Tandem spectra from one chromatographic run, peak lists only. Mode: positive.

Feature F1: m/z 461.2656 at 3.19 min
89.0577, 999;
117.0900, 115;
133.0855, 818;
144.0765, 537;
155.0973, 189;
166.0885, 411;
177.1123, 660;
188.1025, 542;
210.1163, 176;
221.1367, 310;
232.1281, 350;
243.1523, 209;
254.1406, 170;
265.1667, 129

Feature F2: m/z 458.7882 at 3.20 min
89.0580, 655;
133.0845, 999;
144.0774, 203;
146.0956, 180;
166.0879, 139;
177.1128, 493;
188.1027, 380;
210.1175, 403;
221.1355, 170;
232.1317, 136;
265.1638, 169;
450.2798, 181;
457.1396, 259;
457.2323, 418

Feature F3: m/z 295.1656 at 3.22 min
95.0849, 14;
121.0377, 208;
139.1088, 23;
155.1076, 22;
159.0556, 25;
161.0685, 37;
167.1437, 25;
179.0668, 16;
231.1543, 19;
259.1404, 49;
277.1549, 667;
278.1582, 121;
293.1691, 23;
295.1654, 999

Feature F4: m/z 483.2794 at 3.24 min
89.0572, 999;
133.0855, 592;
144.0765, 269;
155.0992, 223;
166.0895, 503;
177.1122, 553;
188.1024, 360;
199.1273, 162;
210.1194, 170;
221.1377, 191;
243.1518, 255;
254.1434, 115;
481.2487, 135;
481.2833, 134

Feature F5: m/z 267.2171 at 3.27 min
101.0575, 284;
112.0842, 999;
113.0912, 270;
139.0746, 346;
151.0747, 331;
152.0802, 185;
165.0586, 232;
167.1086, 242;
178.0980, 407;
207.0949, 270;
207.1362, 180;
209.0789, 223;
250.1146, 185;
267.2173, 805

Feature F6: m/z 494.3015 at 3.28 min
80.0543, 101;
87.0419, 130;
89.0579, 882;
102.0661, 251;
124.0790, 271;
133.0844, 999;
146.0938, 123;
155.0987, 347;
177.1123, 863;
199.1243, 378;
221.1378, 351;
243.1504, 128;
265.1641, 134;
491.2508, 91

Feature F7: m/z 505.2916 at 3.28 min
89.0573, 953;
133.0845, 999;
144.0747, 279;
155.0950, 154;
166.0900, 519;
177.1108, 803;
188.1030, 443;
199.1253, 274;
210.1180, 326;
221.1387, 380;
232.1285, 301;
262.1437, 173;
280.1531, 316;
505.2885, 128

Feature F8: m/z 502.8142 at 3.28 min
87.0418, 115;
89.0576, 999;
133.0663, 127;
133.0844, 659;
144.0758, 173;
166.0882, 304;
177.1125, 596;
188.1041, 230;
199.1268, 220;
221.1364, 238;
232.1303, 112;
243.1554, 151;
494.3136, 116;
501.2586, 382

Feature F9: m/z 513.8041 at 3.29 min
89.0574, 624;
133.0844, 779;
166.0886, 647;
188.1027, 459;
211.1699, 999;
232.1294, 338;
249.1466, 237;
254.1412, 635;
276.1609, 329;
505.2903, 889;
505.7984, 344;
511.1769, 286;
511.2838, 338;
511.3168, 245

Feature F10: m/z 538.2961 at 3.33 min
89.0575, 51;
133.0840, 71;
144.0767, 41;
177.1109, 47;
188.1052, 41;
210.1141, 52;
232.1287, 48;
276.1551, 40;
527.3035, 47;
527.8082, 56;
535.2881, 96;
535.7907, 51;
536.3130, 41;
538.2952, 999

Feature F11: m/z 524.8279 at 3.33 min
89.0568, 537;
133.0839, 408;
144.0754, 139;
177.1126, 401;
181.0487, 999;
182.0518, 105;
199.0649, 103;
221.1370, 315;
232.1309, 158;
266.1318, 192;
280.1499, 216;
325.0947, 117;
343.0997, 200;
523.2736, 512

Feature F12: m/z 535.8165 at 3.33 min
89.0591, 622;
133.0842, 851;
151.0373, 386;
166.0880, 522;
177.1117, 609;
181.0487, 320;
188.1045, 508;
221.1378, 408;
232.1278, 395;
277.1351, 294;
527.3063, 999;
527.8027, 324;
533.3314, 316;
535.8152, 749

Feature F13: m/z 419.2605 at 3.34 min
123.0800, 33;
139.0354, 29;
141.0910, 34;
183.0647, 26;
195.0657, 25;
245.1366, 41;
265.0843, 32;
287.1606, 29;
297.1111, 37;
326.7018, 32;
340.1738, 27;
399.2052, 38;
417.2323, 41;
419.2602, 999

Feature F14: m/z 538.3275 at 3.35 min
80.0527, 100;
89.0579, 619;
102.0666, 139;
124.0803, 217;
133.0849, 686;
155.0976, 420;
177.1113, 999;
199.1259, 405;
221.1370, 327;
243.1501, 179;
265.1700, 107;
309.1903, 112;
535.2853, 168;
536.2943, 215

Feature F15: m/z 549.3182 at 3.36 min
89.0582, 920;
133.0856, 999;
155.0988, 145;
166.0904, 236;
177.1107, 503;
188.1039, 443;
210.1204, 343;
221.1418, 301;
232.1299, 328;
254.1459, 263;
265.1644, 144;
546.8418, 134;
547.2843, 133;
549.3142, 179

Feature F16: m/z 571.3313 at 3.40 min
89.0583, 289;
124.9994, 87;
133.0853, 243;
144.0737, 108;
166.0897, 158;
177.1103, 178;
184.0726, 999;
188.1031, 135;
210.1167, 121;
221.1360, 212;
232.1308, 189;
254.1436, 102;
569.3245, 166;
571.3322, 206

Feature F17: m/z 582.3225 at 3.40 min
133.0848, 50;
144.0752, 47;
166.0864, 56;
184.0718, 215;
185.0737, 50;
209.0799, 129;
254.1354, 51;
339.1167, 56;
571.3325, 120;
571.8245, 48;
579.3139, 103;
579.8360, 99;
580.3481, 108;
582.3211, 999

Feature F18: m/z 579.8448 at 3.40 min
89.0574, 378;
125.0579, 338;
133.0861, 374;
144.0793, 307;
184.0733, 680;
209.0810, 787;
232.1268, 468;
254.1434, 440;
297.1758, 378;
307.0977, 389;
339.1247, 614;
571.3300, 972;
571.8345, 315;
579.8380, 999

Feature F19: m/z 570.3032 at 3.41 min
89.0579, 102;
133.0845, 69;
166.0862, 42;
177.1133, 74;
184.0733, 999;
188.0996, 32;
210.1085, 54;
221.1351, 39;
265.1686, 48;
551.3236, 42;
567.3149, 108;
567.7992, 35;
568.3062, 47;
570.3019, 601

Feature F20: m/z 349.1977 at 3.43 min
86.1002, 27;
125.0607, 28;
157.0697, 32;
207.1377, 29;
209.1238, 25;
239.1281, 41;
299.7446, 29;
313.1617, 71;
331.1654, 50;
347.1371, 29;
347.1795, 151;
347.2231, 38;
347.6822, 27;
349.1987, 999

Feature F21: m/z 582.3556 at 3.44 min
89.0577, 890;
102.0654, 263;
133.0845, 999;
155.0978, 369;
177.1133, 931;
184.0771, 215;
199.1244, 601;
221.1352, 582;
243.1519, 411;
265.1679, 157;
287.1824, 183;
579.3439, 576;
580.2844, 143;
580.3420, 150

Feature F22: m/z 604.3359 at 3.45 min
89.0552, 78;
123.0452, 46;
133.0845, 59;
147.0797, 47;
188.1010, 49;
205.0845, 45;
232.1269, 67;
569.3055, 52;
593.3459, 82;
601.2849, 48;
601.3275, 79;
601.8593, 176;
602.3561, 103;
604.3346, 999

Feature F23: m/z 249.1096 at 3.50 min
81.0665, 32;
82.0646, 40;
91.0499, 44;
135.0821, 40;
137.9983, 33;
146.0984, 33;
167.0718, 60;
181.0173, 42;
191.0512, 39;
213.0367, 33;
214.0140, 39;
228.1044, 46;
247.0720, 107;
249.1104, 999

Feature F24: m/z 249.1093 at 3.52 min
109.0644, 105;
110.0547, 74;
117.0529, 68;
119.0859, 127;
122.1054, 118;
138.9748, 71;
145.1022, 93;
151.0778, 80;
173.0748, 80;
191.1149, 74;
199.0813, 71;
231.1405, 71;
247.0715, 124;
249.1113, 999

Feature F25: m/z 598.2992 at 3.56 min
125.0000, 28;
184.0726, 999;
185.0777, 42;
595.3514, 101;
596.3420, 41;
598.2979, 679

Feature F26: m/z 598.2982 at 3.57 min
86.0923, 26;
124.9995, 34;
184.0737, 999;
185.0774, 44;
299.1077, 23;
323.1829, 24;
595.3320, 70;
596.3463, 55;
598.2998, 739

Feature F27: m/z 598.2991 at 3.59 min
125.0006, 50;
184.0721, 999;
185.0744, 52;
299.1084, 93;
319.1852, 47;
335.1819, 34;
349.1887, 38;
481.2709, 33;
595.2324, 36;
595.3494, 203;
596.2530, 39;
596.3578, 75;
596.4013, 57;
598.2990, 767

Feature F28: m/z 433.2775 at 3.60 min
133.0622, 32;
173.0964, 20;
265.1037, 22;
284.1126, 17;
287.1438, 21;
292.1534, 25;
319.1747, 17;
355.1385, 22;
377.2236, 18;
417.1645, 18;
419.2738, 20;
431.2042, 37;
431.2563, 31;
433.2765, 999

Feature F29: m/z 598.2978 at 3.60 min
124.9999, 143;
161.0603, 42;
168.0718, 50;
184.0730, 999;
185.0769, 134;
225.1111, 68;
267.1622, 47;
327.1480, 46;
378.1632, 43;
417.1509, 52;
595.3571, 650;
596.3191, 120;
596.3629, 219;
598.2967, 677

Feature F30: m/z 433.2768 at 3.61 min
95.0464, 19;
109.0652, 15;
113.0658, 17;
125.0982, 17;
146.0771, 18;
209.0828, 27;
221.1221, 16;
221.1498, 22;
259.1430, 16;
335.1740, 16;
399.2492, 19;
431.2074, 41;
431.2390, 64;
433.2756, 999

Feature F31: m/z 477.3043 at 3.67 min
125.0592, 28;
143.1008, 26;
151.0804, 26;
181.0476, 32;
211.1461, 28;
249.1126, 28;
251.1225, 29;
251.1616, 113;
303.1319, 40;
389.2035, 28;
475.2000, 27;
475.2397, 40;
475.2755, 67;
477.3034, 999

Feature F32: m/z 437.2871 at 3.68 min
141.0885, 50;
169.0878, 51;
211.1027, 60;
213.1180, 63;
221.0845, 41;
249.0694, 67;
249.1234, 43;
333.0653, 51;
363.1916, 43;
419.2758, 72;
435.1921, 50;
435.2420, 637;
435.2646, 641;
437.2872, 999

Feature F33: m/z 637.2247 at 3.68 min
180.0911, 106;
184.0745, 999;
201.1560, 123;
311.1671, 126;
321.2049, 106;
351.2143, 309;
352.2198, 123;
409.1980, 123;
440.1443, 262;
587.2584, 112;
621.3270, 139;
635.2275, 115;
635.3739, 328;
637.2199, 767

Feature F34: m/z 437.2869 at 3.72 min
127.0744, 24;
143.1075, 29;
150.0822, 26;
239.0615, 33;
251.1625, 59;
377.2306, 53;
417.2678, 30;
418.1877, 26;
419.2776, 53;
420.2426, 25;
435.1709, 32;
435.2374, 311;
435.2664, 333;
437.2869, 999

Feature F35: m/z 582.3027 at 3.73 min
124.9977, 60;
137.0660, 40;
184.0729, 999;
265.1426, 47;
351.2042, 80;
352.2200, 49;
365.0979, 41;
423.2326, 41;
537.2822, 40;
563.3552, 41;
579.3508, 300;
580.3002, 56;
580.3478, 77;
582.3035, 813

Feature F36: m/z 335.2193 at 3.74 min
85.0611, 18;
151.1142, 22;
192.1002, 19;
211.0720, 23;
221.0943, 21;
255.1023, 20;
277.1767, 156;
278.1759, 38;
288.1670, 19;
317.2000, 22;
318.1718, 24;
333.1667, 58;
333.2011, 76;
335.2196, 999

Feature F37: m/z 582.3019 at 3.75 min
124.9999, 59;
144.0791, 54;
149.0999, 53;
163.0780, 50;
184.0726, 999;
185.0740, 68;
188.1014, 48;
251.1646, 54;
563.3294, 56;
579.3145, 125;
579.3529, 169;
580.3157, 101;
580.3525, 75;
582.3038, 725

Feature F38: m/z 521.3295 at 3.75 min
155.1093, 55;
163.0694, 57;
251.1645, 67;
263.1282, 44;
275.1562, 56;
277.1772, 80;
291.1555, 83;
375.1878, 41;
406.2230, 54;
465.2773, 58;
518.2827, 42;
519.2899, 245;
519.3308, 101;
521.3305, 999

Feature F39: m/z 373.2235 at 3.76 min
107.0891, 380;
127.0751, 370;
127.1119, 450;
135.1155, 360;
137.0602, 400;
155.1063, 999;
157.0966, 380;
189.0536, 380;
263.1611, 559;
287.1219, 420;
319.6734, 459;
340.1281, 520;
358.1344, 400;
371.1616, 410

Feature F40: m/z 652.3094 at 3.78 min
165.0946, 89;
170.0814, 109;
184.0731, 999;
252.0666, 101;
278.0811, 91;
331.1487, 106;
335.1813, 99;
365.2032, 96;
405.2461, 84;
435.1764, 86;
649.2945, 185;
649.3532, 121;
650.3230, 118;
652.3052, 429

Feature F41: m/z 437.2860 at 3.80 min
95.0830, 13;
227.1299, 15;
275.1390, 15;
276.1853, 12;
282.1724, 15;
297.2045, 16;
410.1249, 16;
417.2418, 23;
419.2806, 20;
420.2833, 24;
435.1916, 17;
435.2364, 162;
435.2682, 190;
437.2880, 999

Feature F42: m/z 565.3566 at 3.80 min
133.0638, 120;
153.0537, 77;
165.0866, 76;
167.0706, 123;
179.0621, 71;
184.0676, 109;
245.1510, 71;
323.0918, 147;
351.1781, 80;
355.1177, 151;
563.2900, 171;
563.3186, 179;
563.3520, 132;
565.3586, 999

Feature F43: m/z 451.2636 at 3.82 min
99.0375, 43;
135.0788, 39;
167.1144, 47;
189.1240, 55;
227.1270, 60;
333.1631, 39;
335.1831, 158;
336.1824, 62;
393.2339, 52;
395.2253, 48;
433.2566, 35;
435.2485, 39;
449.2473, 533;
451.2649, 999

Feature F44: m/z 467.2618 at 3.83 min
181.0492, 73;
207.1007, 115;
245.1609, 87;
251.1267, 431;
265.1427, 226;
307.2047, 83;
309.1661, 159;
449.2746, 80;
463.7859, 75;
464.2791, 78;
465.1848, 85;
465.2456, 536;
465.2839, 329;
467.2590, 999

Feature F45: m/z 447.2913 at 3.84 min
125.0920, 44;
265.1111, 31;
292.1314, 31;
302.9896, 32;
315.1717, 33;
331.1501, 41;
335.1817, 65;
393.2207, 32;
431.2133, 34;
431.2608, 52;
433.2529, 42;
445.2259, 56;
445.2587, 57;
447.2896, 999

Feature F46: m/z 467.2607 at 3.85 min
151.1134, 83;
167.0707, 90;
227.1243, 121;
241.0710, 81;
245.1348, 80;
251.1226, 567;
265.1437, 98;
305.1403, 128;
309.1642, 78;
415.1729, 93;
447.2753, 78;
465.1504, 138;
465.2454, 427;
467.2567, 999

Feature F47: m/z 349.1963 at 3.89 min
101.0582, 60;
109.0751, 21;
123.1177, 22;
181.1195, 27;
183.1059, 50;
209.1149, 21;
211.1361, 23;
249.0789, 23;
251.1219, 35;
267.1373, 22;
331.1964, 27;
333.2093, 22;
347.1853, 119;
349.1987, 999

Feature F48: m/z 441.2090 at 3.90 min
111.0794, 23;
117.0891, 110;
131.0664, 29;
153.0915, 22;
175.1331, 109;
197.0752, 35;
233.1754, 37;
267.1235, 34;
423.2368, 21;
425.3108, 133;
426.3207, 38;
439.2247, 49;
439.2650, 32;
441.2090, 999

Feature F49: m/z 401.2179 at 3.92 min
189.1115, 143;
199.0976, 116;
213.1086, 100;
227.1227, 93;
283.1474, 114;
293.2126, 130;
325.2085, 102;
365.2279, 112;
367.2074, 114;
383.2426, 102;
385.1934, 105;
399.1710, 118;
399.2509, 155;
401.2179, 999

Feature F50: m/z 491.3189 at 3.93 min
123.0811, 13;
165.0900, 28;
187.0768, 14;
239.1517, 13;
293.1087, 13;
305.1691, 22;
372.1833, 14;
435.2308, 14;
471.2648, 17;
474.2471, 13;
488.2815, 21;
489.2454, 96;
489.2867, 32;
491.3184, 999

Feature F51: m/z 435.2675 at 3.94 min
135.0779, 20;
135.1154, 23;
193.0836, 30;
213.1105, 32;
227.1322, 22;
231.1247, 38;
251.1236, 39;
319.1504, 83;
377.2223, 20;
401.2153, 45;
417.2599, 31;
433.2204, 98;
433.2564, 184;
435.2716, 999

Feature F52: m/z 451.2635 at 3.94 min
165.0920, 39;
207.0996, 32;
249.1441, 62;
251.1225, 39;
279.0891, 32;
291.1563, 42;
307.1891, 36;
309.1679, 68;
335.1770, 72;
433.2573, 97;
433.2976, 40;
448.2906, 74;
449.2500, 527;
451.2673, 999

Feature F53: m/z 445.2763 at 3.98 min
85.0617, 38;
97.0650, 44;
133.0959, 44;
149.0945, 67;
153.0552, 39;
181.0527, 40;
283.0893, 69;
289.0986, 42;
299.1657, 40;
357.2074, 43;
393.2668, 43;
443.1947, 98;
443.2307, 45;
445.2774, 999

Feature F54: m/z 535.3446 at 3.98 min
134.1165, 22;
143.1081, 20;
177.0560, 22;
180.0676, 32;
243.1882, 20;
277.1476, 22;
363.2170, 30;
435.2687, 20;
517.2386, 20;
517.3129, 24;
519.3387, 25;
532.3066, 30;
533.3107, 225;
535.3435, 999

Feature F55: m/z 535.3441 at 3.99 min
149.0952, 40;
151.0781, 27;
205.0822, 23;
225.1177, 25;
239.0756, 30;
249.1154, 25;
291.1589, 30;
379.2100, 25;
517.2632, 22;
519.3242, 27;
532.2903, 23;
533.1899, 29;
533.3051, 176;
535.3392, 999

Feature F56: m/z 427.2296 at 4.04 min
119.0894, 28;
123.0780, 35;
123.1130, 45;
131.0553, 34;
140.0708, 39;
167.1087, 40;
249.0929, 30;
351.1786, 28;
375.2537, 45;
407.2421, 29;
408.2381, 36;
425.1194, 52;
425.2099, 138;
427.2311, 999

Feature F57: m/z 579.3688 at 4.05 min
125.0970, 32;
147.0793, 31;
167.1081, 36;
191.0665, 34;
309.2018, 33;
311.1228, 30;
363.2083, 30;
463.2682, 32;
465.2871, 43;
473.2496, 44;
576.3165, 39;
577.2556, 36;
577.3325, 386;
579.3685, 999

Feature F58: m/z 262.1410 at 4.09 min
109.0997, 87;
125.0507, 69;
127.1097, 57;
141.0695, 135;
166.0654, 72;
166.0870, 81;
179.1138, 69;
204.1614, 63;
209.0452, 84;
215.1814, 75;
216.1062, 66;
233.1109, 132;
243.1758, 60;
262.1423, 999

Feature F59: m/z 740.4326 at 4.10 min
107.0915, 43;
124.9959, 72;
184.0729, 999;
185.0787, 83;
331.1841, 41;
373.1942, 38;
499.2618, 46;
505.2770, 39;
704.4049, 46;
737.4082, 55;
737.4443, 46;
738.3543, 52;
738.4178, 42;
740.4377, 468

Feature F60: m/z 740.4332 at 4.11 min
124.9979, 28;
184.0735, 999;
185.0795, 69;
253.1639, 28;
335.2650, 27;
359.1770, 31;
582.3041, 31;
722.4315, 47;
737.3206, 33;
737.4070, 40;
738.3881, 74;
738.4321, 58;
738.5267, 31;
740.4326, 822
